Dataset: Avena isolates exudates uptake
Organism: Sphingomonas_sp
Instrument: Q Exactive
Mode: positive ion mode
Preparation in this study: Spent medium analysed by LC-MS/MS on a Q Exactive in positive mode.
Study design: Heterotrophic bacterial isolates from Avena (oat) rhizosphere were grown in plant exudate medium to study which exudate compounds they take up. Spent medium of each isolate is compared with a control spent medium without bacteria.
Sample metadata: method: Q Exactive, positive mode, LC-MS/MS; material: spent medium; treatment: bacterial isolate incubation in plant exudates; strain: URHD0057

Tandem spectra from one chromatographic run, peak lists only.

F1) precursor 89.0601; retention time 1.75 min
70.0661 90
71.0696 6
72.0454 100
72.0818 18
89.0607 28

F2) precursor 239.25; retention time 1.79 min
89.0605 100
90.0638 3
107.0710 2
133.0864 42
134.0897 2
151.0969 3
177.1128 3
239.2489 18

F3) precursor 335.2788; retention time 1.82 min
57.0710 35
71.0866 49
83.0864 10
85.1021 54
89.0606 100
99.1174 2
107.0710 7
133.0864 50
151.0973 3
177.1127 8
195.1235 35
335.2794 8

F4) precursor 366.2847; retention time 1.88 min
57.0710 47
59.0502 40
71.0865 69
77.0607 18
85.1021 63
87.0449 45
89.0607 27
103.0397 95
103.0760 30
147.1019 39
163.0970 100
165.1132 17
191.0919 23
209.1026 67

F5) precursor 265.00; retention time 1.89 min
89.0608 11
94.9989 2
115.0992 3
207.0771 3
223.9773 35
241.9881 100
256.0046 28

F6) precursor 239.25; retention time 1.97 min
89.0605 100
90.0637 3
133.0864 39
151.0971 3
177.1125 2
239.2486 14

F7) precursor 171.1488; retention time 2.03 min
69.0709 4
70.0661 3
72.0453 56
83.0864 19
89.0718 100
96.0815 5
97.0659 4
114.0923 22
114.9621 3
125.0968 4
125.9651 3
138.8414 3
154.1231 6
171.1497 88

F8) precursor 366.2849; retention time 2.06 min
57.0710 54
59.0502 36
71.0865 78
83.0864 21
85.1020 79
87.0449 47
89.0605 25
103.0397 100
103.0760 33
147.1020 38
163.0970 74
191.0917 24
209.1024 52
349.2594 21

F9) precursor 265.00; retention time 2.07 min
130.1096 2
201.8408 2
223.9774 42
241.9881 100
256.0043 27
265.0039 76

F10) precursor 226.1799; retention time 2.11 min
57.0710 9
67.0553 20
71.0864 13
81.0708 61
83.0864 39
95.0863 24
97.1019 23
107.0861 27
111.0811 9
121.1018 20
163.1494 41
180.1749 54
181.1591 25
226.1809 100

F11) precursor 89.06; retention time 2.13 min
70.0661 100
71.0695 7
72.0454 98
72.0815 3
89.0606 20

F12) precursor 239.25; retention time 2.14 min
89.0606 100
90.0638 3
133.0865 38
151.0975 3
239.2488 50

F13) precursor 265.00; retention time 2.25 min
73.0296 4
223.9776 33
241.9885 100
256.0042 20

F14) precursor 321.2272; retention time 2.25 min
55.0553 6
57.0710 18
69.0708 7
81.0707 8
83.0865 100
87.0450 27
89.0606 8
95.0869 5
97.1021 7
103.0398 82
107.0711 11
119.0708 29
147.0654 23
165.0762 21

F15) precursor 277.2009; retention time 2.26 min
55.0554 4
57.0709 23
69.0711 16
81.0708 7
83.0864 100
89.0604 5
97.1021 17
103.0398 58
121.0501 30

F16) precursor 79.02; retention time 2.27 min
61.0117 22
62.0195 6
62.9909 3
63.9988 75
79.0221 100

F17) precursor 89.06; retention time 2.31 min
70.0661 100
71.0693 4
72.0453 63
72.0815 3

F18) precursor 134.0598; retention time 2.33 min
53.0394 4
73.0657 3
74.0527 2
79.0552 22
89.0605 6
91.0549 13
105.0704 4
106.0658 63
107.0500 4
107.0861 3
123.8355 2
134.0604 100

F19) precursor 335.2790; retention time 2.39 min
50.9432 5
57.0709 43
71.0866 51
85.0650 5
85.1020 56
89.0606 100
133.0864 42
195.1232 34

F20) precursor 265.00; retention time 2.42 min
59.0502 3
196.9664 3
223.9774 37
237.9954 2
241.9878 100
256.0034 27
265.0040 79

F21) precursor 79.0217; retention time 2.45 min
61.0117 25
62.0195 7
62.9909 3
63.0006 2
63.9987 81
79.0221 100

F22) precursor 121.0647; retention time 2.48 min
53.0396 9
65.0395 4
91.0550 31
93.0707 100
95.0501 3
103.0552 2
105.0703 3
121.0654 61

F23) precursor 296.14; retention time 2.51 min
59.0501 5
89.0604 3
100.0396 3
103.0396 100
104.0429 7
134.0604 9
164.0936 84
165.0968 3
296.1360 31

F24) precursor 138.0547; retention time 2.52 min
55.0189 2
69.0344 2
70.0297 2
78.0348 8
81.0707 4
82.0660 4
83.0612 2
95.0373 2
96.0451 2
108.0450 6
109.0529 17
110.0607 22
120.0450 2
138.0553 100

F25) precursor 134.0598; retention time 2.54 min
53.0397 2
79.0551 22
89.0605 2
91.0550 32
93.0705 2
105.0340 2
105.0705 7
106.0658 43
107.0497 6
107.0857 2
116.0499 15
116.0711 2
124.0523 2
134.0605 100

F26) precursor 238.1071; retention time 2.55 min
60.0454 18
72.0453 34
88.0402 13
89.0606 18
103.0397 10
121.0654 25
136.0760 4
147.0803 3
175.0761 10
179.0701 3
192.1016 3
209.2225 2
220.0978 5
238.1078 100

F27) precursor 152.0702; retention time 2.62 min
58.0661 7
59.0739 7
80.0506 5
89.0608 3
95.0865 2
104.0501 7
105.0580 9
105.0705 2
120.0451 12
133.0524 13
133.0649 3
134.0605 100
135.0636 6
152.0707 14

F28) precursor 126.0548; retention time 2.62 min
70.0662 2
81.0345 3
84.0452 9
95.0611 9
107.0609 2
108.0450 100
109.0288 2
109.0478 2
111.0212 4
126.0554 73

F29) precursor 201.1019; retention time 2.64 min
74.0973 2
95.0611 2
102.0918 2
116.0499 7
118.0656 14
130.0651 3
137.0713 9
184.0994 13
201.1026 100

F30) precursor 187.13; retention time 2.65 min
50.9330 3
56.0505 3
69.0347 5
73.9966 3
81.0459 5
83.0864 24
88.0224 100
95.8546 4
98.0605 3
145.9433 3
187.1264 45

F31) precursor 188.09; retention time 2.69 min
50.9164 2
82.9119 2
83.0863 8
88.0223 32
114.0214 2
140.1773 2
188.0923 100

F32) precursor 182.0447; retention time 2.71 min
53.9468 3
82.0658 3
90.0187 4
95.0135 17
95.0499 4
100.0514 6
108.0452 30
110.0608 8
136.0397 22
154.0502 16
164.0349 45
182.0456 100

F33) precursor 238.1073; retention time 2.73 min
60.0455 2
72.0454 100
74.0610 5
89.0607 5
102.0556 7
107.0498 12
149.0600 3
238.1078 20

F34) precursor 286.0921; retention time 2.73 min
60.0454 62
69.0347 7
90.0558 11
102.0550 8
109.1434 7
132.0659 10
151.1004 6
155.0587 10
192.0668 7
194.2094 7
286.0923 100

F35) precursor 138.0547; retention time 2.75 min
65.0395 14
67.0428 3
67.0553 15
80.0501 7
82.0661 17
83.0861 4
95.0862 4
110.0607 75
111.0446 55
120.0449 18
138.0552 100

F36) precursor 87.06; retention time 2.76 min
59.0614 2
70.0295 2
70.0661 12
87.0561 100

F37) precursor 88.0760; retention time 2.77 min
70.0661 28
72.0453 5
88.0765 100

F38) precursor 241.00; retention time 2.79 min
56.0732 4
74.9795 4
96.9560 5
103.1142 4
126.8517 5
170.9417 6
172.0721 5
213.9928 24
232.0037 20
241.0039 100

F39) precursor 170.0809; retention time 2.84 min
72.0451 2
89.0718 5
134.0605 10
152.0710 100
153.0749 5
170.0817 27

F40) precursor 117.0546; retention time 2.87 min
53.0033 5
53.0396 14
55.0189 86
57.0345 7
58.0662 8
59.0503 25
59.0740 6
69.0344 100
70.0660 13
71.0501 32
74.0612 3
81.0342 6
85.0409 4
88.0763 8

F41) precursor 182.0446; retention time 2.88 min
71.0501 5
80.0504 3
82.0292 2
82.0657 3
95.0134 12
100.0516 3
108.0450 25
110.0606 21
136.0397 28
154.0502 40
163.0514 3
164.0348 59
165.0658 3
182.0453 100

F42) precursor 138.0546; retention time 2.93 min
59.0438 4
65.0396 5
67.0551 15
80.0503 4
82.0660 27
93.0340 5
93.0706 4
96.0452 4
108.0448 5
110.0607 100
111.0446 77
120.0448 19
138.0552 100

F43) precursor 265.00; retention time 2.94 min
109.0289 2
223.9775 33
241.9880 100
256.0039 21

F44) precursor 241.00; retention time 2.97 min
153.0259 4
158.1644 3
213.9935 28
223.9777 18
232.0040 19
241.0037 100

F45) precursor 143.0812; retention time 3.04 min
60.0454 12
72.0817 23
83.0865 4
143.0818 100

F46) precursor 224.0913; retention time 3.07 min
60.0453 10
119.0498 8
161.0607 15
224.0920 100

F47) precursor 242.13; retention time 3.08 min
81.9006 4
88.1065 8
90.0177 4
104.9636 4
130.9388 10
202.1000 6
210.0766 6
232.0017 7
236.9849 6
242.1331 100

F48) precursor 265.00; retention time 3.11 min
223.9773 34
241.9881 100
256.0042 25

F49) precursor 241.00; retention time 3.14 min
213.9928 100
223.9777 64
232.0036 96

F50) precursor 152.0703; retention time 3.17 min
58.0662 12
59.0740 12
89.0604 5
104.0500 9
105.0581 8
106.0664 3
108.0447 2
120.0447 16
133.0524 15
134.0605 100
135.0636 2
152.0706 12

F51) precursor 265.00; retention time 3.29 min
196.9660 2
223.9773 32
241.9879 100
242.0127 3
256.0038 26
265.0037 75

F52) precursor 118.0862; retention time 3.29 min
58.0662 11
59.0739 7
70.0662 3
72.0817 6
100.0765 28
118.0868 100

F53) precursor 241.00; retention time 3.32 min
57.9933 3
58.9687 3
94.0783 3
125.0518 3
178.8376 3
213.9930 22
223.9771 8
232.0025 12
241.0038 100

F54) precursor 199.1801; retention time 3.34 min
69.0708 22
74.0973 100
75.0349 2
83.0864 3
100.0764 28
111.1174 20
199.1804 19

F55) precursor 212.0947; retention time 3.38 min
61.9628 4
80.0345 4
90.0922 9
123.0135 5
165.0835 5
207.0353 6
212.0957 100

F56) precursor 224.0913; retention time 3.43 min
60.0454 18
72.0454 25
88.0402 9
90.0558 4
107.0498 26
120.0451 4
122.0606 12
133.0655 4
160.0762 4
161.0601 7
165.0550 3
178.0873 3
206.0814 5
224.0923 100

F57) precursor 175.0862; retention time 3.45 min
56.9806 6
57.0707 6
84.0453 15
98.0969 8
98.9850 37
130.0656 56
131.9996 8
132.0451 74
157.0766 31
158.0606 100
175.0869 35

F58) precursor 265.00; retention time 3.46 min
223.9773 35
241.9879 100
256.0037 24

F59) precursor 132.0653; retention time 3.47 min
58.0661 3
60.0454 100
68.0505 4
72.0453 9
73.0293 14
89.0608 2
91.0551 3
96.0448 2
105.0704 5
107.8510 2
114.0554 9
114.0917 3
132.0659 23

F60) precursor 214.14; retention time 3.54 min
72.8782 6
74.0973 12
88.0764 13
147.8358 8
169.0607 7
185.0169 6
214.1418 100
